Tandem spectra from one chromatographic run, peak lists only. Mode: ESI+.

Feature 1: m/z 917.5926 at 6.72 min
m/z: 85.0887, 104.1122, 135.0065, 171.0660, 173.0264, 175.0373, 279.2554, 339.2867, 373.1689, 438.3019, 445.2609, 480.3047, 481.3079, 482.2583, 482.3190, 482.3759, 483.2722, 483.3538, 485.2794, 522.3422, 544.3279, 805.5568
Abundance: 19, 21, 31, 17, 19, 29, 17, 50, 20, 46, 18, 100, 45, 50, 18, 24, 19, 23, 18, 23, 34, 17

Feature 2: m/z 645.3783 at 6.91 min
m/z: 122.0614, 134.0633, 152.0705, 170.0841, 188.0929, 189.1010, 206.1027, 220.0372, 223.0948, 286.9938, 339.1360, 341.3016, 342.3063, 409.8737, 542.3242, 543.3120, 560.3088, 560.3494, 562.3284, 572.3246, 590.3484, 624.4548
Abundance: 19, 6, 22, 8, 32, 8, 9, 23, 6, 6, 5, 100, 30, 6, 5, 6, 7, 7, 7, 5, 9, 6

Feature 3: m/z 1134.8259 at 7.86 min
m/z: 129.0878, 155.1068, 274.8896, 359.0453, 377.2508, 428.9326, 450.9703, 508.9382, 603.4999, 777.9027, 778.5211, 780.4720, 780.5485, 781.5580, 782.5654, 782.6302
Abundance: 5, 5, 6, 5, 7, 5, 5, 5, 5, 5, 5, 6, 100, 46, 17, 4

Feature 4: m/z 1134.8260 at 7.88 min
m/z: 184.0646, 359.0376, 377.2482, 378.2685, 385.1870, 467.8928, 721.4509, 721.4947, 722.4752, 780.4791, 780.5518, 781.5498, 782.5778, 783.5414, 830.5505, 895.2233, 910.9529
Abundance: 4, 5, 5, 7, 4, 4, 5, 7, 5, 6, 100, 29, 11, 4, 4, 4, 4

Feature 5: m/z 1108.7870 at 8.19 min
m/z: 597.4861, 721.4827, 722.4924, 723.4866, 780.4263, 780.5497, 781.5556, 782.5612, 783.5874
Abundance: 2, 9, 4, 4, 3, 100, 53, 12, 3

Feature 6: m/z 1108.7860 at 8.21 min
m/z: 721.4784, 722.4738, 778.5358, 780.5479, 781.5513, 782.5524, 783.5523
Abundance: 12, 3, 3, 100, 44, 12, 4

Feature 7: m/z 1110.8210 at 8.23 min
m/z: 721.4746, 722.4734, 778.5426, 780.5482, 780.7388, 781.5511, 782.5626, 783.5733, 804.5432, 808.5740
Abundance: 11, 4, 3, 100, 2, 46, 17, 5, 2, 3

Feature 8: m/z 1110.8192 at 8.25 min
m/z: 129.0885, 184.0584, 361.0837, 441.2441, 721.4733, 723.5012, 778.5480, 780.4197, 780.5491, 781.5582, 782.5616, 783.5565, 791.1566, 804.5428, 808.5797, 888.4883
Abundance: 3, 4, 3, 3, 4, 3, 3, 4, 100, 46, 14, 5, 3, 6, 3, 3

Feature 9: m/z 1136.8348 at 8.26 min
m/z: 86.1003, 185.0687, 219.0629, 245.1344, 270.9765, 359.0364, 379.2738, 450.3652, 721.4733, 748.4846, 780.4555, 780.5481, 781.5500, 782.5511, 783.5812, 804.4985, 804.5459, 805.5491, 806.5629, 934.6354
Abundance: 5, 4, 4, 4, 4, 8, 6, 4, 4, 5, 5, 100, 60, 11, 5, 9, 7, 8, 6, 4

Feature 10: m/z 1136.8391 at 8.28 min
m/z: 573.2376, 721.4796, 758.5678, 780.4634, 780.5503, 781.5535, 781.6596, 782.5459, 805.5439, 807.5703, 808.5652
Abundance: 4, 8, 5, 8, 100, 46, 4, 10, 7, 10, 7

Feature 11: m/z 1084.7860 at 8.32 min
m/z: 146.9784, 270.9843, 425.2163, 695.4752, 721.4747, 722.4797, 729.2902, 729.5145, 756.5793, 780.5482, 781.5495, 782.5109, 782.5579, 823.6609
Abundance: 4, 4, 3, 3, 10, 7, 3, 3, 4, 100, 45, 4, 9, 4

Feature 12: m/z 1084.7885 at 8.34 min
m/z: 146.9840, 480.2016, 598.4757, 721.4803, 754.5335, 760.4897, 780.5485, 781.4732, 781.5535, 782.5613, 806.5628
Abundance: 9, 5, 5, 16, 5, 4, 100, 4, 40, 12, 6

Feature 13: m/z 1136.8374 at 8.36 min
m/z: 721.4767, 780.5497, 781.5556, 782.5621
Abundance: 6, 100, 49, 10

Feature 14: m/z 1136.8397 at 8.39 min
m/z: 721.4730, 780.5483, 781.5507, 782.5467
Abundance: 5, 100, 44, 12

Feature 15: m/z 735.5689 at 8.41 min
m/z: 184.0740, 185.0774, 205.1434, 375.2299, 379.2825, 380.2841
Abundance: 100, 6, 2, 2, 50, 12

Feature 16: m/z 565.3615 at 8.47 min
m/z: 123.0841, 135.0035, 165.0868, 184.8981, 193.0894, 209.0882, 219.1010, 263.1175, 279.0887, 353.2436, 391.2133, 435.2956, 547.3568, 565.3621
Abundance: 3, 5, 3, 3, 3, 3, 3, 3, 3, 3, 3, 12, 9, 100

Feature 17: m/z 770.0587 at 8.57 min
m/z: 89.0637, 90.0605, 135.0040, 147.1030, 180.1086, 184.0760, 185.0780, 206.1416, 351.2399, 413.2688, 496.3352, 502.3247, 519.3154, 625.5302, 626.5259, 627.5292, 628.5331, 721.4760, 758.5716, 759.5634, 767.3772, 767.5544
Abundance: 4, 3, 4, 5, 4, 100, 12, 4, 4, 3, 4, 4, 4, 4, 5, 16, 5, 10, 26, 16, 4, 4

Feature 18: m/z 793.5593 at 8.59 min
m/z: 117.0923, 133.0898, 148.1085, 165.0572, 177.1125, 183.0995, 184.0747, 185.0720, 191.1275, 235.1498, 333.1979, 605.5758, 606.5775, 651.5236, 652.5340, 653.5497, 654.5430, 655.5642, 758.5662, 765.4438, 780.5625, 781.5598
Abundance: 15, 11, 6, 6, 7, 6, 100, 6, 8, 6, 7, 7, 11, 26, 11, 27, 6, 6, 9, 6, 15, 14

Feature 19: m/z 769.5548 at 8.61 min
m/z: 89.0691, 95.0907, 117.0941, 133.0899, 135.0036, 146.9817, 159.1397, 163.1405, 164.0092, 175.1029, 184.0751, 213.1018, 335.0585, 341.2992, 427.0091, 625.5240, 626.5093, 627.5250, 628.5507, 721.4818, 758.5655, 759.5747
Abundance: 4, 4, 5, 6, 5, 7, 4, 4, 6, 5, 100, 4, 4, 4, 4, 10, 4, 17, 7, 6, 27, 6

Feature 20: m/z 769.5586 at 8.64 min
m/z: 146.9813, 147.1027, 161.1192, 184.0753, 185.0816, 217.1412, 251.1722, 343.3244, 382.2805, 522.9794, 597.4742, 625.5070, 625.5415, 626.5086, 627.5211, 627.5859, 628.5301, 721.4778, 758.4840, 758.5676, 759.5593, 760.5803
Abundance: 10, 8, 7, 100, 6, 4, 5, 4, 4, 4, 4, 8, 10, 7, 19, 4, 14, 8, 4, 27, 10, 5

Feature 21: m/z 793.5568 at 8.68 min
m/z: 133.0880, 146.9865, 147.1007, 161.1194, 173.0765, 177.1132, 184.0730, 185.0751, 191.1299, 205.1411, 385.1871, 605.5453, 606.5520, 651.5311, 652.5391, 653.5460, 654.5464, 723.4779, 780.5482, 781.5449, 790.5246, 791.5490
Abundance: 4, 7, 9, 8, 5, 5, 100, 10, 7, 5, 4, 11, 5, 17, 15, 12, 7, 4, 12, 7, 5, 4

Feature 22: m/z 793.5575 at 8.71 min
m/z: 89.0636, 131.1071, 133.0889, 147.1039, 177.1076, 184.0747, 185.0752, 191.1306, 205.1456, 382.9841, 448.2722, 605.5424, 606.5540, 651.5386, 652.5433, 653.5673, 654.5490, 721.2688, 747.4925, 758.5908, 780.5551, 781.5586
Abundance: 10, 5, 9, 16, 5, 100, 13, 7, 5, 5, 5, 8, 6, 9, 10, 16, 11, 5, 7, 7, 23, 11

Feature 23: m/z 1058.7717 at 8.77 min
m/z: 342.2289, 597.4780, 640.2427, 721.4742, 780.5484, 781.5599, 782.5710, 1058.7704
Abundance: 5, 5, 5, 21, 100, 34, 14, 6

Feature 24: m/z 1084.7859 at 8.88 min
m/z: 87.1044, 133.0858, 146.9659, 184.0698, 193.0886, 205.1425, 721.4849, 722.4962, 778.5204, 780.5498, 781.5533, 782.5606, 783.5492, 784.5650, 862.4902, 1084.7880
Abundance: 4, 8, 3, 4, 3, 5, 9, 4, 4, 100, 51, 11, 4, 4, 3, 23

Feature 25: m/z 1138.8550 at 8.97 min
m/z: 86.1015, 146.9814, 319.2164, 497.2635, 747.4791, 758.5739, 778.5405, 780.4760, 780.5488, 781.4380, 781.4860, 781.5535, 782.5587, 806.5721, 808.5627, 830.5626, 837.5846
Abundance: 3, 4, 4, 4, 3, 3, 10, 5, 100, 3, 5, 56, 9, 4, 4, 4, 3

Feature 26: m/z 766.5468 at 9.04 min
m/z: 101.0658, 146.9833, 164.0096, 183.1080, 184.0733, 185.0783, 186.0871, 192.1349, 217.1746, 269.2208, 339.2803, 341.3015, 393.3109, 464.3156, 597.4801, 623.5044, 625.5318, 627.4890, 627.5330, 628.5424, 707.4951, 721.4702
Abundance: 3, 7, 5, 3, 100, 5, 4, 2, 2, 3, 2, 12, 3, 3, 2, 6, 5, 3, 16, 7, 3, 4

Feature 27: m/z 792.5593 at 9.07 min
m/z: 86.1025, 103.0755, 146.9854, 147.1038, 184.0729, 191.1245, 191.1430, 249.1807, 443.7804, 600.4966, 603.5352, 605.5445, 651.5250, 653.5505, 654.5538, 697.4024, 758.5698, 759.5867, 780.5585, 782.5575, 789.5967, 790.5716
Abundance: 7, 12, 5, 9, 100, 6, 6, 5, 6, 5, 5, 17, 16, 18, 6, 5, 10, 5, 17, 6, 6, 6

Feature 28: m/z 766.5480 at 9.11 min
m/z: 107.0833, 119.0914, 125.0017, 146.9875, 147.1062, 167.0602, 184.0747, 185.0797, 186.0738, 221.1391, 249.1735, 313.2988, 330.2771, 339.2828, 341.3004, 342.3116, 597.4895, 625.5275, 627.5328, 628.5338, 721.4777, 758.5824
Abundance: 6, 5, 4, 13, 5, 4, 100, 10, 7, 4, 6, 4, 5, 4, 17, 10, 5, 10, 53, 19, 12, 8

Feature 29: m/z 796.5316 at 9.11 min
m/z: 97.1020, 115.0837, 125.0015, 146.9813, 159.1376, 165.1003, 177.1132, 181.0825, 184.0738, 185.0786, 271.1517, 281.1345, 308.2929, 323.2084, 327.2281, 418.2791, 487.2283, 607.5483, 653.5521, 721.4752, 755.4911, 780.5551
Abundance: 4, 3, 4, 5, 6, 4, 6, 3, 100, 11, 5, 3, 3, 4, 3, 3, 3, 4, 11, 5, 4, 4

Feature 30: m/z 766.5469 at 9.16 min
m/z: 95.0897, 119.0887, 133.1051, 146.9845, 147.1084, 164.0092, 173.1342, 184.0742, 185.0799, 203.1783, 330.2807, 339.2826, 341.3069, 342.3031, 403.1924, 623.4979, 625.5264, 626.5328, 627.5302, 628.5284, 629.5541, 758.5566
Abundance: 3, 4, 5, 8, 4, 9, 3, 100, 4, 6, 5, 4, 14, 6, 3, 4, 5, 3, 28, 11, 4, 4

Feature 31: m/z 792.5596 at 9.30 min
m/z: 95.0907, 120.9617, 131.0919, 146.9835, 147.1038, 164.0102, 177.1093, 184.0747, 185.0772, 191.1276, 575.4985, 605.5485, 606.5497, 649.5114, 651.5337, 653.5480, 654.5422, 721.4614, 747.4749, 748.4910, 780.5651, 790.5297
Abundance: 6, 8, 5, 5, 9, 23, 6, 100, 11, 7, 4, 11, 7, 9, 11, 10, 6, 5, 6, 5, 6, 5

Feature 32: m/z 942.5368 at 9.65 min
m/z: 133.0904, 135.0036, 146.9860, 184.0702, 226.9441, 259.1675, 399.2196, 481.2805, 482.2857, 483.2878, 568.2697, 623.5091, 747.4788, 780.5435, 804.5434, 805.5620, 806.5624, 808.5542, 820.5136
Abundance: 5, 4, 11, 5, 5, 4, 5, 100, 41, 13, 4, 7, 4, 5, 21, 10, 10, 9, 5

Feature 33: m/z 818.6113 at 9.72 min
m/z: 131.1125, 146.9843, 159.1345, 179.1297, 184.0746, 185.0756, 191.1275, 226.9491, 233.1724, 253.1465, 298.1925, 322.1233, 361.1676, 361.2602, 373.2324, 381.2017, 481.2776, 482.2867, 483.2934, 773.5162, 806.5755, 816.5604
Abundance: 3, 5, 3, 3, 100, 7, 7, 3, 3, 4, 3, 4, 5, 3, 4, 4, 30, 14, 7, 4, 4, 6

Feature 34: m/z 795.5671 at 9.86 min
m/z: 133.0885, 146.9798, 169.0844, 177.1129, 184.0730, 191.1234, 204.1854, 212.0970, 213.0079, 219.1571, 265.1017, 337.1006, 597.5009, 613.4959, 651.5286, 652.5242, 653.5450, 654.5587, 758.5573, 780.5559, 782.5657, 793.3726
Abundance: 7, 11, 7, 11, 100, 6, 5, 5, 5, 5, 6, 9, 5, 5, 11, 7, 11, 6, 5, 10, 7, 7

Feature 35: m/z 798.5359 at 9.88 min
m/z: 103.0768, 125.0033, 133.0859, 143.1123, 146.9846, 154.0618, 164.0080, 177.1120, 184.0743, 185.0776, 191.1276, 205.1441, 221.1532, 237.1519, 257.1432, 305.1518, 383.1969, 462.3374, 515.3102, 613.5240, 636.5358, 798.5287
Abundance: 6, 5, 21, 5, 9, 6, 12, 6, 100, 7, 9, 7, 5, 5, 5, 5, 7, 5, 6, 5, 5, 6

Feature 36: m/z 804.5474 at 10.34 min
m/z: 125.0064, 146.9855, 164.0105, 184.0763, 203.1780, 209.0794, 226.9526, 249.1062, 313.2712, 599.5071, 600.5059, 601.5102, 621.4778, 622.4686, 622.5078, 623.5011, 624.4916, 745.4786, 746.4681, 747.4930, 748.4910, 804.5465
Abundance: 7, 91, 8, 100, 8, 7, 8, 9, 7, 8, 16, 7, 54, 13, 17, 30, 7, 39, 15, 22, 8, 51

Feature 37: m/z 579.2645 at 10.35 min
m/z: 101.0123, 135.0082, 142.9426, 143.9180, 161.1048, 164.9219, 179.0681, 184.8953, 237.1099, 247.1296, 251.1205, 263.2328, 273.0964, 279.1990, 281.2986, 282.2718, 321.1229, 351.1858, 463.3174, 518.4225, 537.5317, 563.4555
Abundance: 7, 11, 21, 5, 8, 100, 8, 6, 7, 6, 9, 6, 6, 5, 7, 22, 6, 8, 6, 8, 7, 6

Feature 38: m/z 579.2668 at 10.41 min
m/z: 82.0803, 95.0912, 125.0231, 135.0044, 142.9408, 164.9229, 203.0665, 217.0849, 237.1098, 241.0425, 247.0986, 271.1040, 277.1448, 282.2787, 305.2083, 307.1555, 317.2485, 319.1131, 338.1420, 558.4825, 576.4972, 577.5159
Abundance: 5, 7, 5, 17, 29, 100, 6, 5, 12, 5, 5, 6, 8, 50, 6, 6, 5, 6, 5, 8, 47, 14

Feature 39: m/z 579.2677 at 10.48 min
m/z: 107.0485, 109.1007, 135.0070, 142.9386, 158.9428, 164.9220, 166.9228, 177.0172, 209.0744, 234.1137, 237.0969, 282.2735, 293.1312, 295.1620, 337.1331, 349.1960, 391.2182, 511.2611, 576.3914, 576.4963, 577.3819
Abundance: 4, 5, 7, 20, 5, 100, 7, 5, 5, 6, 6, 10, 5, 7, 5, 4, 5, 4, 8, 7, 5

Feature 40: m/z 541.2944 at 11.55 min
m/z: 90.9817, 123.0439, 135.0047, 158.9624, 181.0834, 193.0815, 195.0995, 200.9516, 237.1062, 251.1227, 256.2605, 267.1194, 270.9771, 284.2931, 295.1452, 309.1588, 311.2906, 409.2178, 539.2709, 539.3090, 539.3985, 541.2991
Abundance: 10, 28, 100, 12, 26, 9, 15, 20, 23, 10, 22, 9, 35, 10, 16, 11, 18, 10, 14, 10, 15, 10

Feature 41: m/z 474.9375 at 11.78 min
m/z: 135.0047, 158.9650, 189.0537, 200.9554, 201.0513, 209.0829, 211.0793, 226.9529, 238.1140, 267.0475, 270.9728, 279.1220, 291.1026, 299.1413, 333.2592, 417.2677
Abundance: 100, 6, 6, 13, 6, 12, 6, 6, 6, 7, 20, 8, 9, 6, 5, 6

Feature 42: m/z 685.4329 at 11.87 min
m/z: 107.0792, 123.0430, 131.0099, 159.1030, 162.9954, 179.0638, 209.0529, 209.0760, 234.1164, 253.1055, 265.0683, 295.1091, 311.1493, 317.2126, 321.1777, 323.1328, 339.1380, 441.2675, 454.1627, 456.2158, 629.5404, 685.4285
Abundance: 4, 6, 3, 3, 4, 5, 3, 4, 3, 3, 3, 4, 5, 5, 3, 3, 5, 3, 3, 3, 4, 100

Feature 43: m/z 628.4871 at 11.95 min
m/z: 100.1154, 135.0042, 137.0616, 178.9887, 179.1094, 220.1175, 233.0795, 237.1209, 251.0939, 265.1831, 311.0167, 325.1620, 359.0459, 363.2451, 381.1722, 385.1950, 443.3416, 560.5006, 561.5034, 562.4964, 568.4651, 625.4002
Abundance: 5, 12, 6, 6, 8, 7, 6, 6, 5, 5, 6, 6, 6, 5, 6, 6, 6, 100, 30, 11, 5, 6

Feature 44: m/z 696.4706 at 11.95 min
m/z: 124.0424, 134.9986, 158.9698, 179.0657, 181.0853, 209.0811, 222.0824, 225.1142, 237.1078, 247.0921, 264.2576, 270.9839, 293.1715, 315.0054, 365.1001, 424.2473, 560.4980, 561.5050, 562.5091, 593.3862, 663.4631, 693.4626
Abundance: 8, 15, 5, 8, 9, 6, 6, 6, 7, 6, 6, 5, 9, 8, 5, 5, 100, 31, 10, 6, 7, 6

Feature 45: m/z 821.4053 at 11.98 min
m/z: 89.0530, 91.0012, 158.1572, 158.9692, 177.0718, 184.0705, 216.9237, 253.1396, 283.1179, 342.2149, 434.9941, 437.1617, 486.1719, 561.5019, 685.3490, 685.4294, 686.4393, 686.5143, 687.4155, 687.4482, 705.5004, 818.6301
Abundance: 5, 7, 5, 6, 6, 5, 15, 5, 5, 5, 6, 5, 7, 7, 7, 100, 22, 5, 7, 7, 6, 6

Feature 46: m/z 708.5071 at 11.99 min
m/z: 226.9510, 237.1103, 271.1147, 439.2038, 440.2091, 495.2667, 496.2207, 496.2706, 497.2790, 551.2535, 551.3272, 552.3313, 553.3360, 607.3918, 608.3432, 608.3912, 609.4034, 663.3776, 663.4538, 664.4570, 665.4643, 708.5175
Abundance: 2, 3, 2, 8, 2, 72, 2, 28, 4, 3, 100, 31, 8, 79, 3, 38, 8, 3, 68, 29, 6, 5

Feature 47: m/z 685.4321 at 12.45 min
m/z: 158.9701, 179.1072, 197.0775, 205.0887, 209.0808, 219.0960, 226.9576, 233.1404, 253.1423, 295.1531, 301.2109, 311.1472, 317.2099, 318.2275, 370.1625, 615.5089, 616.5145, 617.5156, 683.3331, 683.5930, 683.6330, 685.4397
Abundance: 3, 5, 4, 3, 3, 4, 4, 3, 6, 4, 4, 3, 12, 3, 3, 18, 8, 4, 3, 3, 3, 100

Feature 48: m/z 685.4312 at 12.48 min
m/z: 147.0111, 181.0829, 209.1554, 226.9562, 230.9828, 233.0499, 237.1139, 253.1038, 279.1165, 281.1489, 283.2661, 295.1536, 307.1501, 317.2065, 339.1729, 341.1536, 365.2020, 383.1765, 615.4958, 616.4961, 683.6285, 685.4365
Abundance: 3, 4, 3, 5, 4, 3, 3, 5, 3, 3, 3, 4, 3, 19, 5, 4, 5, 6, 16, 13, 3, 100

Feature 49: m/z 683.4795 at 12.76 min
m/z: 103.0163, 121.0666, 132.9868, 135.0073, 136.0885, 175.0321, 176.0691, 189.0111, 197.0751, 279.1534, 309.1265, 311.1544, 317.2077, 318.2094, 337.1645, 381.1859, 405.2537, 496.2716, 499.2560, 552.3518, 615.4952, 616.5038
Abundance: 7, 8, 7, 19, 7, 11, 11, 7, 15, 8, 7, 10, 100, 20, 14, 8, 7, 12, 7, 8, 62, 21

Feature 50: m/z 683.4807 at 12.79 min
m/z: 135.0047, 178.0203, 195.0988, 205.0379, 213.0518, 219.0996, 226.9516, 237.1166, 251.0938, 253.1087, 285.1335, 317.2079, 318.2102, 368.9275, 391.1258, 429.2262, 472.2907, 483.1234, 607.3829, 608.3895, 615.5027, 616.5007
Abundance: 9, 5, 5, 5, 5, 5, 5, 7, 5, 10, 8, 100, 7, 5, 5, 5, 5, 4, 8, 7, 24, 5

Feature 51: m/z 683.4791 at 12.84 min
m/z: 109.1069, 159.0806, 163.1548, 166.0289, 181.0854, 193.0853, 205.0078, 205.1272, 211.0959, 219.0992, 226.9547, 237.1085, 239.1216, 267.1199, 317.2094, 318.2136, 323.1521, 353.1610, 359.2614, 495.2642, 543.6893, 615.5056
Abundance: 6, 7, 6, 7, 6, 13, 6, 7, 8, 6, 6, 6, 8, 7, 100, 24, 10, 6, 6, 13, 6, 14

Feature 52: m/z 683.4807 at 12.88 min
m/z: 132.9967, 181.0814, 217.9294, 222.1066, 253.1050, 293.1415, 307.1186, 311.1480, 312.2907, 317.1568, 317.2097, 318.2238, 337.1507, 379.1803, 437.2169, 551.3412, 567.3510, 607.3962, 608.3984, 615.5024, 616.4958, 681.3556
Abundance: 6, 8, 7, 6, 13, 7, 7, 6, 7, 7, 100, 7, 6, 6, 6, 10, 6, 7, 10, 13, 9, 6

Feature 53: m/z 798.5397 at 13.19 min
m/z: 117.0753, 120.9693, 123.0399, 146.9843, 164.0097, 184.0733, 185.0790, 222.1458, 223.0962, 275.0728, 295.1475, 357.1259, 497.2680, 654.5455, 655.5496, 656.5624, 657.5128, 755.5089, 756.5064, 780.5364, 795.5265, 798.5437
Abundance: 5, 7, 5, 11, 8, 100, 6, 7, 5, 5, 5, 6, 5, 18, 7, 5, 5, 16, 5, 6, 6, 8

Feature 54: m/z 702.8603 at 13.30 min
m/z: 158.9633, 184.0730, 200.9499, 226.9507, 227.9584, 294.9358, 362.8491, 362.9246, 430.9099, 498.8906
Abundance: 12, 2, 3, 100, 4, 10, 4, 16, 6, 2

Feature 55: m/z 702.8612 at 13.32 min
m/z: 90.9799, 148.9282, 158.9658, 184.0734, 200.9493, 226.9520, 227.9514, 228.9535, 291.8991, 294.9378, 296.8679, 362.9239, 378.9128, 430.9090, 527.2366, 652.7270
Abundance: 3, 2, 20, 10, 6, 100, 4, 3, 3, 5, 2, 18, 2, 14, 2, 2

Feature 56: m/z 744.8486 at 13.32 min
m/z: 158.9642, 184.0756, 200.9536, 226.9496, 240.9172, 277.8980, 308.2927, 333.1281, 336.9266, 357.1817, 404.9131, 406.9557, 432.9006, 514.8943, 540.9043
Abundance: 8, 5, 100, 42, 6, 4, 4, 4, 50, 4, 14, 4, 4, 5, 5

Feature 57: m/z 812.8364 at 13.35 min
m/z: 155.1041, 158.9640, 184.0741, 185.0773, 200.9571, 208.0006, 226.9520, 284.8884, 304.0014, 310.9274, 312.0033, 336.9339, 391.9276, 404.9231, 472.8993, 498.9009
Abundance: 8, 11, 100, 7, 7, 18, 36, 6, 7, 7, 5, 19, 6, 7, 16, 6

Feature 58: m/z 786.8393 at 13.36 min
m/z: 158.9607, 184.0746, 185.0807, 186.0821, 191.1171, 200.9621, 203.1738, 210.9105, 226.9516, 240.8998, 242.9408, 298.8768, 308.9052, 362.9274, 378.9128, 444.8673, 446.8977, 458.8500, 496.7867, 516.8976, 731.5032, 784.5644
Abundance: 3, 100, 6, 9, 6, 12, 4, 3, 11, 4, 5, 4, 3, 4, 12, 3, 4, 4, 4, 4, 3, 4

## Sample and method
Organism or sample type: Mus musculus
Instrument: maXis 4G
Preparation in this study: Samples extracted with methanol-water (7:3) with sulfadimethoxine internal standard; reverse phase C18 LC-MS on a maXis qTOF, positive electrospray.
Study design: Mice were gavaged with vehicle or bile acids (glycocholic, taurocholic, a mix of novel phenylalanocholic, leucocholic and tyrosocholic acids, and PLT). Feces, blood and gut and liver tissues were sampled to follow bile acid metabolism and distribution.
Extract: methanol-water (7:3)
Material: esophagus
Treatment: taurocholic acid gavage
Data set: Bile acids gavage experiment
